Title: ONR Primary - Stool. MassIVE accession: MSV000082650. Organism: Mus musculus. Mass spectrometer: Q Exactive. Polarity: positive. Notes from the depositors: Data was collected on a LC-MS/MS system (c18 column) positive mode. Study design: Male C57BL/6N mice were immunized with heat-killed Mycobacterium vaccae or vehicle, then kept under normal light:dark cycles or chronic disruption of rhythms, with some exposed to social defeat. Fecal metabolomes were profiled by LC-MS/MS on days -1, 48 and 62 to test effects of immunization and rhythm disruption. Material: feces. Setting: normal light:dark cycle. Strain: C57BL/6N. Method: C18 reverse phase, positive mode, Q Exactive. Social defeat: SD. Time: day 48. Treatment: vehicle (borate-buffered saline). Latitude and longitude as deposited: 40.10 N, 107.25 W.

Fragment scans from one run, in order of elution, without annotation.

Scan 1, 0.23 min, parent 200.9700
# m/e,int
190.9886,100
134.9988,26
162.9938,24
200.9729,23
153.0094,12
172.9781,10
84.9598,9
191.9895,9
141.1022,5
144.9832,3
116.9883,3
135.9998,2
163.9944,2
102.9702,2
182.9613,1

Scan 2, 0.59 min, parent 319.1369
# m/e,int
227.0892,100
319.1349,81
301.1174,20
211.0867,18
115.0370,10
260.1027,5
70.0654,3
121.0651,2
84.0811,2
248.9459,1
167.9224,1
125.1056,1
114.9526,1
56.0571,1

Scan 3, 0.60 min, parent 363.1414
# m/e,int
86.0349,100
278.1136,87
304.0913,30
60.0560,28
167.1068,11
84.0808,11
260.1005,9
337.2727,8
130.0871,8
182.0131,8
279.1170,7
106.0813,5

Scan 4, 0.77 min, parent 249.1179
# m/e,int
249.1171,100
230.1037,26
231.1069,9
215.0802,4
203.0818,4
232.0620,4
172.9686,4
86.9585,3
176.0673,3

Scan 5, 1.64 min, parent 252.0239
# m/e,int
252.0242,100
207.0764,19
233.0918,16

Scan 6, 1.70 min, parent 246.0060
# m/e,int
238.0387,100
220.0284,70
236.0231,35
210.0435,32
86.0966,26
202.0183,11
206.0121,10
56.9653,10
224.0232,8
149.0998,7
192.0332,7
202.1340,6
246.0090,6

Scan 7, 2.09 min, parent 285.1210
# m/e,int
285.1239,100
134.0968,7
91.9151,6
186.1608,5
73.0826,5

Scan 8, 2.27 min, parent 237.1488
# m/e,int
121.0649,100
237.1466,93
135.0806,58
163.0753,27
125.0599,26
93.0701,26
219.1391,23
149.0600,23
201.1275,22
69.0703,19
79.0545,19
107.0857,18
117.0701,16
159.1174,9
55.0548,9
95.0857,9
183.1172,7
97.0647,7
191.1424,7
139.0753,6
91.0543,5
105.0699,5

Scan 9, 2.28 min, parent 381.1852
# m/e,int
381.1841,100
217.0646,22
199.0533,10
158.0271,9
100.0212,4
84.0809,3
145.0434,3
155.1644,2
199.7764,2
242.0081,2
125.0039,2
271.9793,2
59.9801,1

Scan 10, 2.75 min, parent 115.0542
# m/e,int
115.0544,100
70.0655,36
72.9374,17
73.9379,9
90.9478,7
74.9377,6
91.9486,2
92.9485,2
91.9136,2
56.9653,2
53.9996,1

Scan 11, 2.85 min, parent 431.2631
# m/e,int
431.2623,100
86.0967,16
70.0655,13
72.0813,11
188.0705,8
120.0811,8
252.0355,8
276.9511,8
130.0868,7
82.0655,7
343.0631,7
65.8998,7
232.0593,7

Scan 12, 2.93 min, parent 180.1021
# m/e,int
180.0999,100
138.0919,11
162.0918,8
121.1013,7
120.0808,7
93.0702,6
107.0856,5
135.0809,3
166.0771,3
121.0645,3
91.0550,3
105.0697,3
79.0545,3
81.9522,3
65.9166,3

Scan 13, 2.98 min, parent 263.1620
# m/e,int
70.0655,100
263.1609,84
101.0594,4
245.1528,4
120.0805,4
105.0702,3
149.0980,3
63.9308,3
55.0548,3

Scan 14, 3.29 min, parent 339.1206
# m/e,int
339.1209,100
291.7053,5
165.0891,5
321.1681,5
84.0805,5
119.0862,5
320.2228,4
254.7346,4
307.8369,4
207.0509,4

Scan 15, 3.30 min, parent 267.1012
# m/e,int
267.0992,100
225.0914,93
249.0903,44
173.0597,29
221.0967,28
207.0814,26
131.0494,26
95.0857,13
107.0487,10
225.1272,9
211.1117,9
238.1731,7
207.1161,7
173.0965,7
67.0547,7
84.0811,6
69.0703,5
55.0106,5

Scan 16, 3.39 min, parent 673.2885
# m/e,int
361.1157,100
205.0709,55
344.1728,53
329.1467,41
163.0606,38
501.1870,36
343.1654,27
204.0632,25
319.1057,23
641.2613,22
673.2838,20
317.1249,18
227.0555,18
362.1227,7
393.1434,7
367.1222,5
360.1084,5
162.0522,4
281.6919,4
316.1196,4
456.5190,4
441.0862,4

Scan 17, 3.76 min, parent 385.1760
# m/e,int
385.1794,100
301.9409,6
182.0497,6
174.8808,5

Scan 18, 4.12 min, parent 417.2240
# m/e,int
417.2254,100
167.0700,8
102.0912,7
181.0498,5
81.0702,5
159.1175,5
109.1007,4
399.2173,4
55.0548,4
133.1007,4
95.0854,3
86.0967,3
98.8868,3
70.0293,3

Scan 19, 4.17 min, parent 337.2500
# m/e,int
337.2496,100
319.2349,12
123.0804,12
95.0855,12
209.1322,11
93.0703,10
121.1010,9
81.0701,9
109.1015,7
227.1435,7
139.1118,7
131.0851,7
83.0491,7
171.1167,6
213.1630,6
197.1314,6
107.0855,6
135.1163,6
167.1064,6
225.1648,6
329.0052,6
273.9893,5

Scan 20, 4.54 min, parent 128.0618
# m/e,int
128.0621,100
55.9349,5
82.0653,3
88.9684,3
81.0701,3
60.0635,2

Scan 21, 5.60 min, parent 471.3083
# m/e,int
471.3071,100
147.1167,13
173.1327,13
159.1169,11
185.1325,11
453.2996,11
133.1010,10
81.0700,9
95.0856,9
171.1161,8
312.2681,8
407.3573,8
303.1372,7
215.1775,7
170.8731,7
118.9267,7
135.1165,7

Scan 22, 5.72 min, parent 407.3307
# m/e,int
407.3336,100
95.0856,41
107.0857,36
173.1324,28
145.1012,26
119.0854,26
109.1013,26
121.1012,26
159.1170,23
149.1326,22
187.1483,21
175.1485,21
133.1013,19
147.1170,18
199.1483,17
105.0700,17
389.3216,17
135.1169,17
171.1169,14
161.1326,14
177.1629,13
157.1022,11

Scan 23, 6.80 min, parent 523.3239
# m/e,int
523.3238,100
104.1068,47
184.0731,34
514.7302,7
173.8209,7
374.2336,6

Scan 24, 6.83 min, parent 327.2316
# m/e,int
327.2317,100
76.0397,14
310.3109,13
121.1009,12
91.0547,11
81.0701,11
95.0162,9
267.2091,8
263.0781,7
131.0855,6
53.9041,5

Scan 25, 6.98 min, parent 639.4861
# m/e,int
339.2212,100
357.2319,60
321.2101,36
225.2480,6

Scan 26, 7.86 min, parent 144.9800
# m/e,int
121.9661,100
62.9295,18
103.9555,13
144.9820,3

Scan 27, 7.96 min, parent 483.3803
# m/e,int
483.3858,100
453.3682,17
382.4588,4
315.3882,4

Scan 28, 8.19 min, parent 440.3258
# m/e,int
440.3260,100
158.0342,18
305.2809,5
160.0493,3
409.4479,2
281.3089,2
247.0493,2
140.9152,2

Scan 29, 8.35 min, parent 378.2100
# m/e,int
337.1820,100
355.1938,81
335.1673,37
333.1535,7
337.2199,6
338.1850,6
283.8935,4

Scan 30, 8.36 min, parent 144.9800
# m/e,int
121.9661,100
62.9294,20
103.9556,15
144.9822,4

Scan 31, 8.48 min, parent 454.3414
# m/e,int
454.3416,100
172.0491,16
305.2809,10
243.2623,3
290.0189,3
180.1411,3
190.9917,2

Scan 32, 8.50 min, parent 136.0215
# m/e,int
136.0216,100
94.9002,6
109.0759,4
95.0604,4
121.0887,3
107.0855,3
75.0809,2

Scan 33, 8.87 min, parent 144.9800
# m/e,int
121.9661,100
62.9295,19
103.9555,15
144.9823,4

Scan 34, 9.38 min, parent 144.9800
# m/e,int
121.9661,100
62.9295,21
103.9556,15
144.9823,4

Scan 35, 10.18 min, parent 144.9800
# m/e,int
121.9661,100
103.9554,21
62.9294,20
120.9648,8
125.9295,4

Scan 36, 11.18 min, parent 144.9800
# m/e,int
121.9662,100
62.9296,22
103.9556,13
140.9762,2
54.0244,2
68.0840,2

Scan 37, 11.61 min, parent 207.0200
# m/e,int
115.9642,100
133.9748,24
184.0011,11
65.4638,5
71.5659,5

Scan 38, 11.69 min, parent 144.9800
# m/e,int
121.9662,100
62.9295,21
103.9558,12
144.9819,2
96.1024,1
86.9467,1

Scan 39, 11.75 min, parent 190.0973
# m/e,int
190.0959,100
148.0869,26
107.0605,14
149.0707,10
172.0872,9
149.0823,8
108.0442,4
108.0561,3
125.0708,3
173.0824,3
105.0369,2
77.8749,2
67.0938,2

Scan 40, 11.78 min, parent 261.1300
# m/e,int
261.1301,100
58.0656,16
158.1819,3
138.1030,2
180.8060,2

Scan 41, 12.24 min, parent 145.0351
# m/e,int
122.0192,100
121.9661,47
84.9598,10
62.9295,9
97.0076,9
103.9552,5
140.0298,3
104.0086,3
102.9701,2

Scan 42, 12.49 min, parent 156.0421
# m/e,int
156.0425,100
113.9637,49
72.9373,47
131.9742,26
115.9640,12
74.0968,11
90.9476,10
130.0630,10
114.9673,7
142.9671,7
96.9377,6
102.9485,6
132.9589,5
114.9486,5
103.8877,5
113.0440,5
